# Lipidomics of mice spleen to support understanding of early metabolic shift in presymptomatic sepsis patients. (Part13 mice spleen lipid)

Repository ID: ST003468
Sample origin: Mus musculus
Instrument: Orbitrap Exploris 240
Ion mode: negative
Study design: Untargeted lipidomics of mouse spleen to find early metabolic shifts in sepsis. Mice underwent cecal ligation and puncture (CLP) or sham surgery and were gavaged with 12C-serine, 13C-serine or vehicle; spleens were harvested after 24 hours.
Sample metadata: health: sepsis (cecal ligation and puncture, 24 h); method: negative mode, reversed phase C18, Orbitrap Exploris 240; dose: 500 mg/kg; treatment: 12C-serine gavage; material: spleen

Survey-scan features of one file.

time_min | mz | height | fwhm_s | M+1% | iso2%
7.85 | 958.533 | 3.8e5 | 12 | 59 | 19
7.86 | 879.193 | 1.1e6 | 7 | 77 | 66
7.86 | 567.088 | 7.6e5 | 7 | 52 | 34
7.86 | 896.562 | 6.6e5 | 12 | 55 | 20
7.86 | 803.105 | 6.1e5 | 8 | 80 | 69
7.86 | 814.539 | 4.1e5 | 9 | 50 | 13
7.86 | 502.137 | 3.0e5 | 16 | - | -
7.86 | 936.452 | 3.0e5 | 9 | - | -
7.86 | 817.158 | 2.7e5 | 8 | 72 | 79
7.86 | 874.481 | 2.6e5 | 7 | 54 | -
7.86 | 1026.520 | 2.0e5 | 13 | 59 | 19
7.86 | 931.133 | 1.9e5 | 8 | - | -
7.86 | 964.549 | 1.7e5 | 13 | 66 | -
7.86 | 491.359 | 1.7e5 | 10 | 32 | -
7.86 | 836.475 | 1.3e5 | 9 | 53 | -
7.86 | 727.108 | 1.3e5 | 8 | 63 | 57
7.86 | 308.908 | 1.2e5 | 18 | - | -
7.87 | 806.495 | 9.0e5 | 9 | 46 | -
7.87 | 863.163 | 3.5e5 | 6 | 72 | 69
7.87 | 796.466 | 1.6e5 | 10 | 49 | -
7.87 | 1004.439 | 1.4e5 | 8 | - | -
7.87 | 880.537 | 1.3e5 | 11 | 54 | -
7.88 | 215.868 | 3.2e5 | 18 | - | -
7.88 | 932.102 | 3.0e5 | 6 | 73 | 72
7.88 | 217.866 | 2.2e5 | 16 | - | -
7.88 | 512.166 | 2.0e5 | 14 | 39 | 35
7.88 | 504.135 | 1.8e5 | 16 | 34 | -
7.88 | 271.921 | 1.7e5 | 18 | - | -
7.88 | 1039.078 | 1.5e5 | 6 | - | -
7.88 | 263.889 | 1.5e5 | 16 | - | -
7.88 | 1038.077 | 1.5e5 | 8 | - | -
7.88 | 924.074 | 1.4e5 | 9 | - | -
7.88 | 923.076 | 1.3e5 | 9 | - | -
7.90 | 868.465 | 5.7e5 | 9 | 50 | -
7.90 | 773.533 | 2.5e5 | 16 | 52 | -
7.90 | 937.456 | 1.3e5 | 10 | - | -
7.91 | 764.545 | 6.7e5 | 5 | 43 | 11
7.91 | 492.109 | 2.1e5 | 14 | - | -
7.96 | 772.528 | 1.3e5 | 10 | - | -
7.97 | 1090.104 | 5.4e5 | 14 | - | -
7.97 | 746.512 | 2.1e5 | 6 | 48 | -
7.98 | 1072.180 | 3.0e5 | 14 | - | -
7.98 | 1048.163 | 1.7e5 | 3 | - | -
7.99 | 1094.100 | 2.7e5 | 14 | 67 | -
7.99 | 1028.098 | 2.4e5 | 11 | - | -
7.99 | 440.888 | 2.3e5 | 18 | - | -
7.99 | 1110.109 | 1.6e5 | 4 | 98 | 55
7.99 | 968.101 | 1.5e5 | 6 | - | -
7.99 | 1108.107 | 1.4e5 | 8 | - | -
7.99 | 1068.210 | 1.3e5 | 3 | - | -
8.00 | 1027.196 | 4.6e5 | 13 | - | -
8.00 | 995.124 | 4.3e5 | 10 | - | -
8.00 | 1066.213 | 3.5e5 | 11 | - | -
8.00 | 1069.064 | 3.5e5 | 12 | - | -
8.00 | 997.123 | 3.5e5 | 10 | - | -
8.00 | 954.128 | 3.4e5 | 10 | - | -
8.00 | 310.931 | 1.6e5 | 20 | - | -
8.00 | 1063.124 | 1.6e5 | 10 | 106 | -
8.00 | 1030.455 | 1.5e5 | 9 | - | -
8.00 | 1067.130 | 1.4e5 | 5 | - | -
8.00 | 1038.204 | 1.4e5 | 8 | - | -
8.01 | 836.582 | 6.2e5 | 10 | 58 | -
8.01 | 1055.094 | 3.4e5 | 10 | 63 | 62
8.01 | 1074.179 | 3.0e5 | 13 | - | -
8.01 | 1071.065 | 3.0e5 | 10 | - | -
8.01 | 1034.158 | 2.8e5 | 8 | 73 | -
8.01 | 203.074 | 2.7e5 | 16 | - | -
8.01 | 791.543 | 2.6e5 | 21 | - | -
8.01 | 1077.106 | 1.7e5 | 8 | - | -
8.03 | 1102.132 | 3.1e5 | 15 | - | -
8.03 | 953.108 | 2.3e5 | 5 | - | -
8.03 | 1089.183 | 1.9e5 | 12 | 92 | -
8.03 | 570.846 | 1.6e5 | 9 | - | -
8.03 | 1119.137 | 1.5e5 | 8 | 73 | -
8.03 | 378.918 | 1.3e5 | 13 | - | -
8.04 | 203.087 | 7.8e5 | 15 | - | -
8.04 | 579.070 | 6.6e5 | 8 | 53 | -
8.04 | 955.125 | 2.8e5 | 14 | 61 | -
8.05 | 225.025 | 9.7e5 | 8 | - | -
8.05 | 952.282 | 8.4e5 | 3 | - | -
8.05 | 298.046 | 6.7e5 | 7 | - | -
8.05 | 1068.064 | 4.7e5 | 12 | - | -
8.05 | 1070.064 | 4.3e5 | 12 | - | -
8.05 | 953.130 | 4.0e5 | 8 | - | -
8.05 | 729.177 | 3.0e5 | 9 | 68 | 38
8.05 | 986.212 | 2.4e5 | 8 | - | -
8.05 | 985.212 | 2.1e5 | 9 | - | -
8.05 | 201.071 | 1.9e5 | 15 | - | -
8.05 | 237.812 | 1.4e5 | 7 | - | -
8.05 | 508.876 | 1.4e5 | 19 | - | -
8.06 | 507.121 | 9.2e5 | 7 | 43 | 28
8.06 | 669.119 | 6.0e5 | 7 | 61 | 53
8.06 | 1063.229 | 4.9e5 | 9 | 97 | 91
8.06 | 299.044 | 3.6e5 | 6 | - | -
8.06 | 1066.067 | 3.2e5 | 11 | 65 | -
8.06 | 1038.130 | 2.3e5 | 14 | 89 | -
8.06 | 1067.208 | 2.2e5 | 11 | - | -
8.06 | 993.201 | 2.1e5 | 10 | 86 | -
8.06 | 315.058 | 1.8e5 | 6 | - | -
8.06 | 1036.154 | 1.7e5 | 6 | - | -
8.06 | 434.872 | 1.6e5 | 6 | - | -
8.06 | 317.072 | 1.6e5 | 7 | - | -
8.06 | 931.224 | 1.3e5 | 8 | 90 | -
8.07 | 1036.088 | 9.1e5 | 14 | 49 | -
8.07 | 1092.104 | 5.7e5 | 14 | 74 | -
8.07 | 741.160 | 5.6e5 | 8 | 64 | -
8.07 | 1071.178 | 4.1e5 | 13 | - | -
8.07 | 1073.178 | 3.9e5 | 12 | - | -
8.07 | 996.125 | 3.3e5 | 9 | - | -
8.07 | 976.232 | 3.2e5 | 7 | - | -
8.07 | 288.936 | 3.0e5 | 18 | - | -
8.07 | 900.497 | 3.0e5 | 10 | - | -
8.07 | 998.122 | 2.9e5 | 9 | 68 | -
8.07 | 987.210 | 2.8e5 | 6 | 57 | -
8.07 | 996.198 | 2.7e5 | 10 | 77 | -
8.07 | 372.901 | 2.1e5 | 10 | - | -
8.07 | 1028.192 | 1.9e5 | 11 | - | -
8.07 | 1104.134 | 1.7e5 | 8 | - | -
8.07 | 787.165 | 1.7e5 | 5 | - | -
8.07 | 1091.179 | 1.7e5 | 11 | - | -
8.07 | 227.493 | 1.6e5 | 12 | - | -
8.07 | 1037.208 | 1.6e5 | 8 | - | -
8.07 | 1109.109 | 1.6e5 | 7 | - | -
8.07 | 988.151 | 1.4e5 | 7 | - | -
8.07 | 238.062 | 1.4e5 | 5 | - | -
8.07 | 974.218 | 1.3e5 | 8 | - | -
8.08 | 766.529 | 1.1e6 | 12 | 25 | -
8.08 | 304.914 | 8.4e5 | 65 | - | -
8.08 | 833.513 | 3.8e5 | 13 | - | -
8.08 | 1100.133 | 3.7e5 | 14 | 102 | -
8.08 | 962.468 | 3.2e5 | 12 | - | -
8.08 | 1005.153 | 2.6e5 | 8 | 95 | -
8.08 | 581.068 | 2.6e5 | 7 | - | -
8.08 | 867.186 | 2.0e5 | 9 | 87 | -
8.08 | 938.181 | 1.8e5 | 6 | - | -
8.08 | 1078.106 | 1.5e5 | 10 | - | -
8.08 | 1012.230 | 1.3e5 | 10 | 92 | -
8.09 | 822.481 | 1.7e5 | 10 | - | -
8.10 | 887.565 | 9.3e5 | 8 | 46 | 20
8.10 | 894.481 | 4.9e5 | 11 | 48 | -
8.10 | 1103.134 | 3.1e5 | 12 | - | -
8.10 | 1029.098 | 1.9e5 | 14 | - | -
8.10 | 1076.105 | 1.7e5 | 12 | - | -
8.10 | 862.490 | 1.3e5 | 6 | - | -
8.11 | 1091.106 | 5.0e5 | 12 | - | -
8.11 | 1047.116 | 3.1e5 | 14 | - | -
8.11 | 995.198 | 2.9e5 | 12 | - | -
8.11 | 594.123 | 2.1e5 | 16 | - | -
8.12 | 927.562 | 3.1e5 | 9 | - | -
8.12 | 787.575 | 2.1e5 | 9 | - | -
8.12 | 963.472 | 1.9e5 | 10 | - | -
8.12 | 966.103 | 1.9e5 | 9 | 64 | -
8.12 | 1108.109 | 1.3e5 | 4 | - | -
8.12 | 976.130 | 1.3e5 | 9 | - | -
8.13 | 832.510 | 6.7e5 | 12 | - | -
8.13 | 1054.156 | 6.0e5 | 15 | 50 | -
8.13 | 750.134 | 2.7e5 | 10 | - | -
8.14 | 653.086 | 5.5e5 | 8 | 41 | 33
8.14 | 968.093 | 2.8e5 | 8 | - | -
8.14 | 995.547 | 2.6e5 | 5 | 53 | -
8.14 | 839.185 | 2.3e5 | 9 | - | -
8.14 | 673.097 | 1.7e5 | 6 | - | -
8.14 | 977.129 | 1.6e5 | 5 | - | -
8.14 | 933.578 | 1.6e5 | 9 | - | -
8.14 | 812.128 | 1.4e5 | 8 | - | -
8.16 | 865.592 | 5.2e5 | 10 | 50 | -
8.16 | 859.185 | 5.0e5 | 9 | 77 | -
8.16 | 930.112 | 2.4e5 | 8 | - | -
8.16 | 984.088 | 2.3e5 | 6 | - | -
8.16 | 736.549 | 2.0e5 | 7 | - | -
8.16 | 803.197 | 1.3e5 | 16 | 75 | -
8.16 | 849.563 | 1.2e5 | 10 | - | -
8.17 | 796.598 | 4.5e5 | 8 | - | -
8.18 | 671.099 | 3.2e5 | 8 | 60 | -
8.18 | 958.057 | 2.7e5 | 8 | 75 | -
8.18 | 920.082 | 2.0e5 | 6 | - | -
8.18 | 811.127 | 1.8e5 | 7 | - | -
8.18 | 813.127 | 1.5e5 | 5 | - | -
8.18 | 969.089 | 1.4e5 | 10 | - | -
8.18 | 954.127 | 1.3e5 | 9 | - | -
8.19 | 862.596 | 9.0e5 | 9 | 55 | 21
8.19 | 838.186 | 5.0e5 | 9 | - | -
8.19 | 892.172 | 4.2e5 | 10 | - | -
8.19 | 861.184 | 3.8e5 | 9 | 60 | 38
8.19 | 931.110 | 1.9e5 | 8 | - | -
8.19 | 918.205 | 1.9e5 | 8 | - | -
8.19 | 343.995 | 1.3e5 | 28 | - | -
8.19 | 964.551 | 1.3e5 | 5 | - | -
8.20 | 970.084 | 2.0e5 | 6 | - | -
8.20 | 902.178 | 1.3e5 | 8 | - | -
8.20 | 922.578 | 1.3e5 | 6 | - | -
8.21 | 782.494 | 3.7e5 | 8 | 49 | -
8.21 | 960.052 | 3.0e5 | 7 | 58 | -
8.21 | 983.088 | 1.9e5 | 6 | - | -
8.21 | 912.454 | 1.9e5 | 10 | - | -
8.21 | 1145.094 | 1.5e5 | 7 | 100 | -
8.22 | 875.158 | 6.2e5 | 12 | 45 | -
8.22 | 790.538 | 5.0e5 | 21 | - | -
8.22 | 1055.043 | 1.6e5 | 4 | - | -
8.22 | 958.533 | 1.5e5 | 10 | - | -
8.23 | 810.566 | 9.5e5 | 10 | 50 | 13
8.23 | 879.194 | 6.3e5 | 7 | 82 | 77
8.23 | 844.471 | 2.6e5 | 13 | - | -
8.24 | 968.169 | 1.5e5 | 2 | - | -
8.24 | 897.566 | 1.3e5 | 12 | - | -
8.26 | 671.138 | 3.0e5 | 8 | 36 | -
8.26 | 757.191 | 2.5e5 | 7 | 72 | 56
8.26 | 1056.045 | 1.8e5 | 6 | 82 | 63
8.26 | 878.121 | 1.5e5 | 9 | - | -
8.28 | 595.099 | 3.1e5 | 8 | - | -
8.28 | 596.101 | 2.0e5 | 9 | - | -
8.28 | 1132.137 | 1.6e5 | 8 | 76 | 64
8.28 | 845.474 | 1.6e5 | 12 | - | -
8.28 | 831.485 | 1.4e5 | 10 | - | -
8.28 | 829.193 | 1.2e5 | 8 | - | -
8.29 | 876.470 | 7.6e5 | 9 | 47 | 17
8.29 | 793.169 | 4.1e5 | 7 | 70 | 94
8.29 | 944.457 | 4.0e5 | 9 | 58 | 19
8.29 | 882.487 | 3.6e5 | 9 | 53 | 14
8.29 | 894.083 | 3.4e5 | 10 | 62 | -
8.29 | 1085.127 | 2.7e5 | 9 | - | -
8.29 | 445.084 | 2.0e5 | 8 | 41 | -
8.29 | 1012.446 | 1.8e5 | 9 | 55 | -
8.29 | 879.123 | 1.4e5 | 8 | 73 | -
8.29 | 884.053 | 1.3e5 | 10 | - | -
8.29 | 1494.033 | 1.3e5 | 5 | - | -
8.29 | 1074.416 | 1.2e5 | 10 | - | -
8.29 | 891.436 | 1.2e5 | 7 | 84 | -
8.30 | 492.109 | 2.7e5 | 22 | - | -
8.30 | 804.470 | 2.0e5 | 9 | 56 | 49
8.30 | 877.119 | 1.7e5 | 8 | - | -
8.30 | 597.100 | 1.6e5 | 8 | 46 | -
8.30 | 866.459 | 1.3e5 | 7 | 52 | -
8.30 | 1005.164 | 1.3e5 | 9 | 78 | -
8.31 | 892.085 | 3.8e5 | 10 | - | -
8.31 | 820.187 | 3.6e5 | 7 | 64 | 54
8.31 | 636.278 | 3.2e5 | 6 | 31 | -
8.31 | 1006.427 | 1.6e5 | 8 | 57 | -
8.31 | 967.173 | 1.3e5 | 9 | - | -
8.32 | 902.113 | 4.4e5 | 9 | 54 | 53
8.32 | 937.181 | 4.0e5 | 7 | - | -
8.32 | 938.182 | 3.9e5 | 7 | 95 | 50
8.32 | 893.086 | 3.5e5 | 9 | - | -
8.32 | 1086.129 | 2.8e5 | 9 | 97 | -
8.34 | 308.908 | 1.3e5 | 54 | - | -
8.34 | 899.565 | 1.3e5 | 9 | 45 | -
8.37 | 893.155 | 9.4e5 | 11 | 79 | 69
8.37 | 929.132 | 2.1e5 | 9 | 82 | 100
8.37 | 1007.149 | 2.1e5 | 11 | 76 | 68
8.37 | 568.495 | 1.5e5 | 8 | 41 | -
8.38 | 992.072 | 1.5e5 | 9 | 83 | 74
8.38 | 933.132 | 1.5e5 | 9 | - | -
8.42 | 871.569 | 1.8e5 | 7 | 51 | -
8.43 | 817.157 | 3.2e5 | 11 | 83 | 74
8.43 | 257.819 | 2.2e5 | 46 | - | -
8.43 | 727.108 | 2.0e5 | 9 | 65 | 49
8.44 | 221.842 | 5.3e5 | 50 | - | -
8.44 | 776.522 | 2.2e5 | 9 | 49 | 17
8.44 | 808.511 | 2.2e5 | 11 | - | -
8.44 | 263.889 | 1.5e5 | 50 | - | -
8.45 | 790.537 | 6.6e5 | 9 | 48 | 14
8.45 | 836.541 | 3.8e5 | 11 | 48 | 17
8.45 | 834.526 | 1.5e5 | 10 | 54 | -
8.46 | 840.575 | 3.1e5 | 10 | 45 | 17
8.46 | 255.822 | 2.3e5 | 47 | - | -
8.46 | 870.483 | 1.5e5 | 13 | 48 | 28
8.51 | 219.845 | 8.4e5 | 49 | - | -
8.51 | 762.565 | 3.7e5 | 15 | 48 | 12
8.51 | 953.122 | 3.5e5 | 9 | 83 | 81
8.51 | 902.483 | 1.7e5 | 13 | 57 | -
8.52 | 1097.086 | 2.9e5 | 8 | 90 | 76
8.52 | 1116.011 | 1.7e5 | 9 | 77 | 108
8.52 | 956.120 | 1.6e5 | 8 | 57 | 26
8.52 | 863.162 | 1.5e5 | 7 | 72 | 71
8.53 | 840.515 | 2.7e5 | 13 | 55 | -
8.53 | 1107.980 | 2.5e5 | 17 | 74 | 53
8.54 | 1105.982 | 1.7e5 | 17 | 93 | -
8.62 | 207.837 | 4.6e5 | 49 | - | -
8.62 | 205.840 | 4.2e5 | 50 | - | -
8.62 | 722.513 | 1.9e5 | 9 | 43 | 14
8.62 | 209.834 | 1.6e5 | 47 | - | -
8.66 | 880.567 | 2.5e5 | 10 | 50 | 16
8.67 | 942.538 | 1.3e5 | 11 | - | -
8.70 | 748.528 | 5.8e5 | 9 | 53 | 14
8.70 | 948.182 | 2.6e5 | 11 | 96 | 49
8.70 | 1027.072 | 1.6e5 | 10 | - | -
8.71 | 242.943 | 3.2e5 | 80 | - | -
8.71 | 1007.146 | 1.8e5 | 10 | 90 | 81
8.73 | 947.181 | 3.2e5 | 11 | - | -
8.73 | 1026.071 | 2.3e5 | 9 | - | -
8.73 | 1028.067 | 1.8e5 | 9 | 69 | -
8.73 | 833.189 | 1.6e5 | 12 | 77 | 68
8.74 | 743.139 | 5.0e5 | 13 | 65 | 52
8.74 | 869.165 | 1.6e5 | 11 | - | -
8.74 | 871.163 | 1.5e5 | 11 | 67 | -
8.77 | 709.551 | 2.3e5 | 10 | 47 | 11
8.78 | 870.166 | 1.4e5 | 11 | - | -
8.80 | 778.560 | 3.3e5 | 11 | 48 | 16
8.80 | 816.576 | 2.5e5 | 11 | 49 | 13
8.82 | 766.538 | 3.5e5 | 9 | 42 | -
8.82 | 261.892 | 2.4e5 | 51 | - | -
8.82 | 841.606 | 1.3e5 | 11 | - | -
8.83 | 764.523 | 4.2e5 | 16 | - | -
8.83 | 913.581 | 3.8e5 | 9 | 53 | 19
8.83 | 968.554 | 2.1e5 | 10 | 52 | 18
8.84 | 906.584 | 4.1e5 | 11 | 56 | 14
8.84 | 974.570 | 1.4e5 | 9 | 45 | -
8.85 | 1036.541 | 1.2e5 | 12 | - | -
8.86 | 740.523 | 6.3e5 | 11 | 44 | 13
8.86 | 765.526 | 2.2e5 | 17 | - | -
8.88 | 774.544 | 3.1e5 | 10 | - | -
8.89 | 798.544 | 2.5e5 | 9 | 56 | 18
8.89 | 929.131 | 1.3e5 | 7 | 68 | 110
8.91 | 217.866 | 2.4e5 | 53 | - | -
8.92 | 494.106 | 2.2e5 | 22 | - | -
8.92 | 910.433 | 1.3e5 | 9 | - | -
8.92 | 1248.103 | 1.3e5 | 11 | 67 | 55
8.93 | 893.154 | 4.6e5 | 8 | 74 | 71
8.93 | 502.138 | 3.6e5 | 18 | 36 | 66
8.93 | 1132.133 | 2.8e5 | 8 | 81 | 57
8.93 | 1016.088 | 1.9e5 | 9 | - | -
8.94 | 920.457 | 6.4e5 | 9 | - | -
8.94 | 803.105 | 2.2e5 | 7 | 78 | 63
8.94 | 867.435 | 1.6e5 | 9 | - | -
8.94 | 989.448 | 1.5e5 | 9 | - | -
8.94 | 983.431 | 1.3e5 | 10 | - | -
8.95 | 1013.088 | 3.4e5 | 10 | 83 | 92
8.95 | 996.081 | 3.0e5 | 12 | 82 | -
8.95 | 995.077 | 2.6e5 | 9 | - | -
8.95 | 806.475 | 2.0e5 | 11 | - | -
8.95 | 836.494 | 1.8e5 | 8 | 67 | 34
8.95 | 807.485 | 1.8e5 | 11 | 40 | -
8.96 | 858.486 | 4.7e5 | 9 | 53 | -
8.96 | 1446.033 | 3.4e5 | 7 | 90 | 43
8.96 | 820.479 | 2.9e5 | 10 | 49 | 15
8.96 | 884.493 | 2.6e5 | 16 | 48 | -
8.96 | 1131.134 | 2.4e5 | 9 | - | -
8.96 | 922.578 | 1.6e5 | 11 | 57 | -
8.96 | 1468.013 | 1.4e5 | 7 | 85 | 52
8.97 | 780.471 | 2.8e5 | 10 | 49 | 37
8.97 | 982.427 | 2.3e5 | 10 | - | -
8.97 | 864.613 | 2.2e5 | 11 | 51 | 21
8.97 | 491.359 | 2.2e5 | 21 | - | -
8.97 | 954.229 | 1.7e5 | 26 | 65 | -
8.97 | 842.457 | 1.6e5 | 11 | 58 | -
8.97 | 926.475 | 1.4e5 | 9 | 70 | -
8.98 | 421.226 | 2.8e5 | 9 | 24 | -
8.98 | 921.461 | 2.7e5 | 10 | - | -
8.98 | 988.444 | 2.2e5 | 9 | - | -
8.98 | 868.443 | 1.6e5 | 9 | - | -
8.98 | 1050.416 | 1.6e5 | 10 | - | -
8.98 | 856.494 | 1.3e5 | 9 | - | -
8.99 | 874.462 | 1.3e5 | 9 | - | -
9.00 | 512.166 | 2.5e5 | 36 | 29 | 38
9.03 | 970.203 | 4.4e5 | 7 | 86 | 74
9.03 | 998.083 | 2.0e5 | 12 | 55 | 42
9.04 | 788.581 | 9.5e5 | 15 | 49 | 13
9.04 | 910.206 | 5.9e5 | 9 | - | -
9.04 | 943.184 | 5.7e5 | 8 | 90 | -
9.04 | 889.197 | 2.8e5 | 10 | 88 | -
9.04 | 843.584 | 1.9e5 | 10 | 45 | -
9.04 | 977.171 | 1.8e5 | 7 | 93 | 72
9.04 | 946.577 | 1.3e5 | 5 | 38 | -
9.05 | 1021.200 | 7.2e5 | 9 | 84 | 71
9.05 | 945.182 | 6.5e5 | 7 | 53 | 52
9.05 | 1006.124 | 3.9e5 | 7 | 92 | 72
9.05 | 667.141 | 2.0e5 | 10 | - | -
9.05 | 933.204 | 1.3e5 | 7 | - | -
9.06 | 745.117 | 1.2e5 | 7 | - | -
9.07 | 202.079 | 7.9e5 | 21 | - | -
9.07 | 863.162 | 2.2e5 | 8 | 75 | 54
9.07 | 1456.074 | 1.8e5 | 7 | 90 | 49
9.07 | 655.068 | 1.3e5 | 9 | 60 | 54
9.08 | 752.523 | 5.4e5 | 9 | - | -
9.08 | 911.205 | 3.3e5 | 9 | 43 | 18
9.08 | 461.116 | 2.8e5 | 10 | 39 | -
9.08 | 981.116 | 2.0e5 | 11 | 91 | -
9.08 | 507.121 | 1.2e5 | 9 | - | -
9.09 | 751.537 | 2.1e5 | 14 | - | -
9.09 | 892.187 | 1.4e5 | 11 | - | -
9.10 | 878.486 | 3.5e5 | 14 | 48 | -
9.11 | 953.122 | 8.8e5 | 10 | 82 | 84
9.11 | 778.596 | 4.0e5 | 3 | - | -
9.11 | 801.127 | 3.5e5 | 7 | 59 | 61
9.11 | 753.526 | 2.7e5 | 8 | - | -
9.11 | 1106.463 | 1.6e5 | 13 | - | -
9.11 | 668.142 | 1.6e5 | 11 | 64 | 51
9.11 | 1037.475 | 1.3e5 | 12 | - | -
9.11 | 982.522 | 1.2e5 | 13 | - | -
9.12 | 847.550 | 1.1e6 | 12 | - | -
9.12 | 770.530 | 3.4e5 | 11 | 40 | -
9.12 | 892.539 | 2.4e5 | 10 | 53 | -
9.12 | 946.473 | 1.8e5 | 16 | - | -
9.12 | 790.539 | 1.6e5 | 14 | 67 | -
9.13 | 221.025 | 7.7e5 | 44 | - | -
9.13 | 862.519 | 3.1e5 | 12 | 64 | -
9.13 | 1482.091 | 3.1e5 | 8 | 91 | 43
9.13 | 203.087 | 2.3e5 | 19 | - | -
9.13 | 831.525 | 2.0e5 | 11 | 33 | -
9.13 | 767.541 | 1.9e5 | 12 | - | -
